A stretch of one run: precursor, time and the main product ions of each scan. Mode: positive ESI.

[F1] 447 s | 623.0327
mz <- c(86.0659, 282.2654, 289.9269, 331.9436, 393.9637, 415.9687, 455.9775, 475.9891, 477.9861, 540.0012, 541.0012, 558.0143, 621.4156, 623.0341)
intensity <- c(40, 10, 11, 17, 23, 9, 19, 18, 36, 100, 15, 33, 10, 98)

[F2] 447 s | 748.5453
mz <- c(86.0660, 87.0679, 123.0138, 237.0180, 277.2020, 319.2177, 687.5320, 745.5778, 746.4924, 748.5372)
intensity <- c(100, 7, 5, 4, 5, 4, 5, 6, 5, 4)

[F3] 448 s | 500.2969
mz <- c(86.0663, 87.0703, 152.9807, 184.9587, 185.8650)
intensity <- c(100, 17, 7, 17, 5)

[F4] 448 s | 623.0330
mz <- c(86.0657, 289.9305, 331.9414, 393.9633, 413.9753, 415.9716, 455.9812, 457.9854, 475.9916, 477.9843, 540.0056, 541.0029, 558.0152, 623.0309)
intensity <- c(25, 9, 9, 14, 13, 11, 15, 8, 11, 23, 95, 11, 30, 100)

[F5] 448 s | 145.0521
mz <- c(62.8955, 86.0648, 101.0099, 103.9257, 121.9377, 128.0226, 129.0213, 131.9382, 133.9348, 145.0513)
intensity <- c(6, 6, 5, 6, 6, 100, 16, 5, 5, 29)

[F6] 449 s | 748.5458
mz <- c(86.0659, 149.1035, 173.0138, 176.0440, 579.4483, 745.4262)
intensity <- c(100, 4, 4, 9, 4, 5)

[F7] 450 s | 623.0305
mz <- c(86.0659, 289.9346, 331.9422, 393.9640, 413.9704, 415.9714, 455.9828, 475.9906, 477.9855, 540.0034, 541.0001, 558.0132, 619.4314, 623.0302)
intensity <- c(30, 11, 9, 15, 13, 8, 17, 21, 34, 90, 8, 27, 6, 100)

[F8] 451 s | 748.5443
mz <- c(86.0659, 87.0701, 161.1105, 162.0291, 171.0931, 176.0448, 335.2116, 372.8793, 617.4174, 745.4469, 745.5419, 746.5385)
intensity <- c(100, 7, 5, 7, 5, 9, 6, 5, 6, 5, 6, 7)

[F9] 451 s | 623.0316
mz <- c(86.0653, 125.9678, 331.9415, 393.9603, 413.9664, 415.9663, 455.9829, 475.9911, 477.9832, 540.0038, 541.0089, 558.0157, 620.4431, 623.0302)
intensity <- c(30, 8, 9, 21, 10, 13, 11, 13, 32, 86, 10, 21, 7, 100)

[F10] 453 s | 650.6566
mz <- c(86.0655, 176.0455, 177.0909, 184.9578, 193.0654, 282.2700, 283.2781, 356.2807, 395.2718, 566.5580, 612.5355, 647.4224, 648.4326)
intensity <- c(100, 7, 6, 13, 6, 10, 8, 6, 12, 10, 6, 9, 7)

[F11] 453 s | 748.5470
mz <- c(86.0658, 122.0694, 176.0180, 184.9564, 715.4649, 745.5412)
intensity <- c(100, 5, 7, 5, 6, 9)

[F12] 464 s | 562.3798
mz <- c(86.0658, 87.0688, 176.0447, 184.8744, 184.9592, 189.0285, 264.2465, 281.2767, 282.2657, 310.2967, 559.3818, 559.5175, 560.5247, 562.3862)
intensity <- c(100, 5, 10, 6, 12, 6, 8, 7, 21, 40, 10, 61, 23, 8)

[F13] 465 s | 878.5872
mz <- c(176.0436, 188.0726, 220.0171, 239.2186, 263.2257, 290.0292, 304.0737, 575.5002, 576.5082, 577.5081, 578.5134, 794.5356, 795.5467, 878.5894)
intensity <- c(4, 6, 20, 4, 4, 5, 5, 100, 57, 16, 5, 4, 5, 4)

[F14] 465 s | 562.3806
mz <- c(86.0658, 123.0914, 132.9623, 133.9952, 176.0041, 184.9569, 264.2495, 282.2651, 310.2957, 559.3797, 559.4176, 559.5143, 560.3793, 560.5179)
intensity <- c(100, 5, 6, 8, 5, 9, 6, 33, 32, 11, 8, 68, 7, 25)

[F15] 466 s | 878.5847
mz <- c(133.0854, 188.0677, 220.0180, 239.2250, 263.2260, 268.0479, 471.1063, 532.3038, 575.5013, 576.5098, 577.5077, 794.5354, 795.5442)
intensity <- c(3, 6, 3, 5, 3, 4, 6, 3, 100, 33, 14, 5, 4)

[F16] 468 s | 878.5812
mz <- c(86.0675, 161.1091, 188.0700, 220.0188, 267.1069, 304.0676, 473.0944, 575.5016, 576.5087, 577.5081, 578.5117, 794.5318, 794.5623, 795.5266)
intensity <- c(3, 3, 3, 10, 3, 5, 3, 100, 38, 10, 4, 3, 4, 4)

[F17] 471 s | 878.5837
mz <- c(86.0664, 123.0890, 176.0424, 188.0714, 205.1315, 220.0211, 304.0633, 575.5012, 576.5046, 577.5128, 587.5785, 794.5422, 860.5818)
intensity <- c(15, 5, 5, 11, 4, 6, 5, 100, 36, 11, 4, 10, 5)

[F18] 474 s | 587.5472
mz <- c(86.0650, 109.0372, 133.9925, 158.9396, 176.0116, 176.0444, 184.9578, 203.0098, 223.0912, 347.1443, 363.2433, 587.5491)
intensity <- c(29, 8, 8, 5, 8, 5, 8, 5, 5, 5, 5, 100)

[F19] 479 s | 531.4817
mz <- c(86.0647, 133.9961, 162.0298, 168.8747, 176.0450, 184.8692, 184.9606, 193.0655, 209.0633, 296.0035, 529.4037, 531.4830)
intensity <- c(33, 9, 7, 7, 15, 8, 33, 6, 7, 6, 9, 100)

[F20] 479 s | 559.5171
mz <- c(80.9168, 86.0667, 133.0593, 133.9935, 162.0320, 176.0464, 184.9613, 189.0265, 204.0432, 294.9624, 346.9600, 503.3583, 557.4396, 559.5176)
intensity <- c(7, 57, 8, 9, 10, 7, 11, 8, 8, 7, 9, 6, 20, 100)

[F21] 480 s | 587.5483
mz <- c(86.0661, 176.0437, 184.9584, 205.0333, 242.9186, 263.1055, 284.8022, 354.1718, 354.9917, 587.5473)
intensity <- c(7, 5, 15, 6, 7, 4, 4, 3, 4, 100)

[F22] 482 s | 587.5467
mz <- c(86.0661, 133.9927, 162.0270, 176.0093, 176.0432, 184.9581, 191.0073, 192.9862, 242.9232, 255.1508, 341.2028, 587.5463)
intensity <- c(25, 10, 6, 7, 9, 11, 5, 5, 7, 5, 8, 100)

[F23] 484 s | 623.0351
mz <- c(86.0657, 162.0275, 176.0462, 395.9564, 413.9653, 455.9867, 475.9897, 477.9830, 540.0036, 541.0035, 558.0178, 620.4479, 621.3997, 623.0331)
intensity <- c(32, 12, 13, 11, 10, 12, 15, 39, 87, 11, 31, 9, 9, 100)

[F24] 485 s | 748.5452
mz <- c(86.0659, 87.0693, 176.0456, 184.8647, 184.9568, 346.8772, 396.0091, 578.5051, 745.4260, 745.5192)
intensity <- c(100, 6, 14, 7, 10, 6, 6, 6, 6, 6)

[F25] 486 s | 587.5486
mz <- c(86.0665, 90.9475, 134.9756, 174.9809, 176.0417, 184.8685, 184.9573, 192.9901, 205.0493, 227.0080, 261.1039, 585.4893, 587.5477)
intensity <- c(18, 5, 5, 4, 6, 5, 11, 6, 5, 4, 4, 4, 100)

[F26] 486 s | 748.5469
mz <- c(86.0658, 162.0265, 176.0050, 176.0447, 341.1980, 360.0098, 360.9137, 678.9998, 709.3727, 710.3835)
intensity <- c(100, 9, 5, 8, 9, 5, 5, 5, 10, 4)

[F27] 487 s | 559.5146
mz <- c(86.0654, 109.0744, 123.0156, 162.0274, 179.0084, 184.9613, 218.0558, 556.3224, 557.4374, 559.5175)
intensity <- c(54, 5, 5, 10, 6, 16, 6, 7, 15, 100)

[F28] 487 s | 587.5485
mz <- c(86.0661, 104.9641, 132.9627, 133.9952, 134.9777, 162.0272, 176.0097, 176.0435, 177.0508, 184.9605, 291.2159, 459.3153, 587.5460)
intensity <- c(10, 3, 5, 6, 5, 12, 4, 5, 4, 17, 4, 3, 100)

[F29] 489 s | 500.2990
mz <- c(86.0662, 162.0273, 176.0429, 184.8696, 184.9594, 202.0318, 341.2010)
intensity <- c(100, 8, 10, 6, 23, 5, 7)

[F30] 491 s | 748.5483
mz <- c(86.0658, 87.0693, 133.9941, 162.0249, 176.0441, 184.9574, 190.8793, 291.2228, 293.1193, 745.4390, 745.6009, 748.5561)
intensity <- c(100, 6, 17, 8, 8, 8, 6, 10, 5, 8, 9, 7)

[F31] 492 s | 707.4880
mz <- c(86.0662, 133.9933, 176.0421, 269.9813, 437.1870, 639.4166, 639.4953, 640.4263, 640.5005, 640.5878, 641.5034, 642.5123, 705.4729, 705.5380)
intensity <- c(16, 3, 5, 4, 5, 3, 100, 4, 49, 3, 9, 4, 5, 6)

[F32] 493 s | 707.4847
mz <- c(86.0654, 90.9459, 639.4947, 640.5007, 641.5023, 642.5103, 705.5162, 707.4902)
intensity <- c(6, 3, 100, 49, 11, 2, 3, 2)

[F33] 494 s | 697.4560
mz <- c(80.9165, 82.9145, 86.0657, 176.0397, 184.9602, 346.8710, 437.1885, 639.4332, 639.4965, 640.4982, 641.5007, 642.5123, 694.4780, 695.4951)
intensity <- c(26, 15, 11, 5, 5, 5, 5, 7, 100, 55, 12, 8, 4, 4)

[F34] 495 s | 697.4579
mz <- c(80.9171, 86.0689, 132.9624, 175.0120, 176.0421, 597.4827, 639.4974, 640.4977, 641.5057, 695.4047, 695.4471)
intensity <- c(16, 5, 5, 4, 6, 6, 100, 36, 9, 4, 6)

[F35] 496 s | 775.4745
mz <- c(123.0155, 160.0094, 162.0252, 162.9773, 176.0453, 184.0528, 184.9594, 265.0728, 639.4948, 640.5054, 641.5004, 771.4857, 772.4927, 772.6265)
intensity <- c(8, 7, 5, 9, 10, 11, 5, 7, 100, 42, 13, 7, 9, 5)

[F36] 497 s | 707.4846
mz <- c(86.0664, 90.9467, 162.0274, 176.0454, 191.0056, 192.9888, 337.2727, 338.0460, 359.2461, 639.4974, 640.4984, 641.5007, 642.4958, 705.6000)
intensity <- c(18, 4, 3, 5, 3, 5, 4, 4, 4, 100, 45, 9, 4, 4)

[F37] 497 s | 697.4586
mz <- c(80.9167, 82.9181, 86.0647, 179.0445, 184.9612, 283.1037, 341.1973, 639.4971, 640.4984, 694.4814, 695.4590)
intensity <- c(21, 6, 11, 6, 9, 5, 5, 100, 49, 9, 6)

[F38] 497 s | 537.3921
mz <- c(86.0649, 137.0338, 162.0262, 176.0430, 184.9578, 200.9553, 281.2851, 282.2654, 283.2714, 299.3015, 309.1072, 333.1943, 535.2495, 537.3897)
intensity <- c(28, 6, 7, 11, 15, 4, 6, 21, 8, 6, 5, 5, 6, 100)

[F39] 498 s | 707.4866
mz <- c(86.0666, 176.0457, 337.2639, 359.2423, 639.4982, 640.4999, 641.5084, 705.5068)
intensity <- c(5, 2, 6, 3, 100, 40, 11, 3)

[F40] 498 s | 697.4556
mz <- c(80.9158, 82.9137, 86.0660, 133.9951, 176.0435, 184.8661, 397.9489, 639.4971, 640.5021, 641.5072, 694.4837, 697.4497)
intensity <- c(21, 8, 8, 3, 8, 3, 3, 100, 59, 7, 5, 6)

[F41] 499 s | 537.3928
mz <- c(86.0657, 102.9850, 153.0296, 162.0283, 176.0436, 184.9636, 218.0603, 253.0304, 281.2907, 282.2664, 283.2626, 535.2296, 535.3196, 537.3905)
intensity <- c(22, 5, 5, 7, 21, 5, 7, 6, 7, 6, 5, 6, 7, 100)

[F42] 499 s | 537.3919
mz <- c(86.0670, 162.0272, 173.9907, 175.0090, 176.0022, 176.0426, 182.9419, 184.9558, 204.0443, 256.2463, 282.2643, 341.1914, 369.1936, 537.3909)
intensity <- c(15, 6, 3, 3, 3, 7, 3, 9, 4, 4, 11, 4, 4, 100)

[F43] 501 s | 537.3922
mz <- c(86.0662, 160.0099, 162.0260, 175.0138, 176.0434, 184.9577, 231.0452, 242.9176, 282.2649, 283.2666, 299.2950, 369.1944, 535.2716, 537.3938)
intensity <- c(12, 2, 3, 4, 9, 6, 2, 3, 13, 3, 2, 2, 3, 100)

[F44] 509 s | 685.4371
mz <- c(683.4377, 685.4371)
intensity <- c(3, 100)

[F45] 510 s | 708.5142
mz <- c(86.0661, 439.2011, 495.2616, 496.2640, 551.3267, 552.3295, 553.3299, 607.3900, 608.3939, 609.3981, 663.4561, 664.4590, 665.4586, 705.4995)
intensity <- c(7, 15, 70, 24, 100, 45, 7, 96, 39, 18, 67, 37, 11, 7)

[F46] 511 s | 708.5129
mz <- c(176.0456, 439.2007, 495.2639, 496.2642, 551.3247, 552.3270, 553.3270, 607.3907, 608.3922, 609.3981, 663.4529, 664.4561, 665.4593, 705.5109)
intensity <- c(5, 14, 81, 38, 98, 50, 8, 100, 50, 8, 60, 38, 10, 6)

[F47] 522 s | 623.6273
mz <- c(86.0657, 176.0403, 184.9571, 281.2784, 282.2646, 299.2920, 393.9574, 477.9767, 537.5291, 538.5276, 540.0034, 558.0135, 560.5211, 622.0273)
intensity <- c(59, 3, 4, 5, 19, 10, 3, 4, 8, 3, 8, 3, 3, 100)

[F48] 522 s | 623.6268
mz <- c(86.0659, 87.0691, 176.0442, 184.9620, 281.2797, 282.2646, 283.2662, 299.2945, 477.9831, 537.5330, 538.5379, 540.0005, 559.5123, 622.0276)
intensity <- c(79, 5, 4, 3, 9, 23, 6, 14, 4, 11, 4, 13, 4, 100)

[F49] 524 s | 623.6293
mz <- c(86.0662, 87.0701, 184.9594, 281.2814, 282.2644, 283.2682, 299.2932, 393.9611, 455.9860, 475.9895, 477.9837, 537.5311, 540.0064, 622.0295)
intensity <- c(79, 4, 3, 7, 21, 4, 10, 3, 3, 3, 4, 10, 13, 100)

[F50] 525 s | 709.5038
mz <- c(86.0647, 176.0438, 242.9230, 495.2650, 551.3287, 559.5131, 607.3920, 641.5114, 642.5157, 643.5145, 663.4661, 706.5016, 707.1483, 707.4740)
intensity <- c(13, 9, 4, 3, 10, 5, 4, 100, 33, 16, 4, 8, 3, 7)

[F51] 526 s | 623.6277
mz <- c(86.0658, 176.0440, 184.9604, 281.2785, 282.2653, 299.2912, 393.9645, 475.9862, 477.9791, 540.0003, 558.0127, 622.0278)
intensity <- c(34, 4, 3, 4, 10, 7, 3, 3, 4, 7, 3, 100)

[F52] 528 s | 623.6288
mz <- c(86.0660, 184.9579, 282.2632, 299.2895, 477.9871, 540.0030, 622.0294)
intensity <- c(15, 6, 3, 3, 4, 10, 100)

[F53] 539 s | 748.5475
mz <- c(86.0658, 87.0699, 133.9916, 162.0263, 176.0433, 190.0258, 218.0594, 335.1729, 746.5049)
intensity <- c(100, 7, 8, 12, 12, 5, 7, 5, 7)

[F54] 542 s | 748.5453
mz <- c(86.0658, 87.0688, 119.9822, 133.9910, 158.9411, 176.0423, 226.9323, 338.0474, 341.1961, 343.2149)
intensity <- c(100, 12, 5, 8, 5, 11, 8, 5, 6, 4)

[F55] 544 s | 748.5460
mz <- c(86.0658, 87.0708, 90.9472, 133.9936, 176.0447, 184.8721, 184.9634, 341.1973, 399.1067)
intensity <- c(100, 5, 9, 8, 7, 6, 9, 11, 6)

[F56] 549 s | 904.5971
mz <- c(163.9868, 188.0706, 206.0013, 220.0192, 290.0281, 308.0374, 326.0479, 327.0519, 601.5196, 602.5223, 603.5244, 820.5522, 900.5636, 901.5637)
intensity <- c(5, 6, 7, 5, 13, 7, 34, 7, 100, 41, 9, 5, 5, 12)

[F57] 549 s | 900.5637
mz <- c(163.9866, 188.0721, 205.9994, 290.0277, 308.0385, 326.0497, 327.0545, 575.5001, 597.4820, 601.5198, 602.5234, 695.4651, 864.5571, 900.5608)
intensity <- c(10, 8, 10, 32, 12, 100, 10, 8, 8, 97, 33, 10, 8, 39)

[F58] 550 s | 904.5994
mz <- c(188.0709, 205.9993, 220.0189, 286.0552, 290.0278, 304.0673, 308.0385, 326.0520, 327.0545, 601.5176, 602.5217, 603.5250, 900.5648, 901.5673)
intensity <- c(7, 5, 8, 5, 11, 4, 4, 22, 7, 100, 44, 12, 4, 14)

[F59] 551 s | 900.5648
mz <- c(163.9854, 188.0719, 206.0019, 228.0670, 290.0258, 308.0405, 326.0495, 575.5015, 597.4877, 601.5175, 602.5226, 695.4620, 696.4688, 900.5643)
intensity <- c(7, 6, 12, 7, 36, 18, 100, 8, 9, 90, 26, 15, 8, 32)

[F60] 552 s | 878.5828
mz <- c(188.0724, 200.9329, 216.9075, 220.0196, 226.9369, 239.2218, 268.0439, 304.0652, 337.2611, 575.5027, 576.5067, 577.5097, 761.4119, 794.5321)
intensity <- c(3, 3, 3, 6, 4, 4, 4, 4, 3, 100, 47, 14, 6, 4)

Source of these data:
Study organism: Several mushrooms species
Acquired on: impact HD
Sample: extract: methanol; setting: wild collected, mushroom festival, rural; material: mushroom fruiting body tissue
Project: Mount Pisgah Mushrooms 2019 Samples
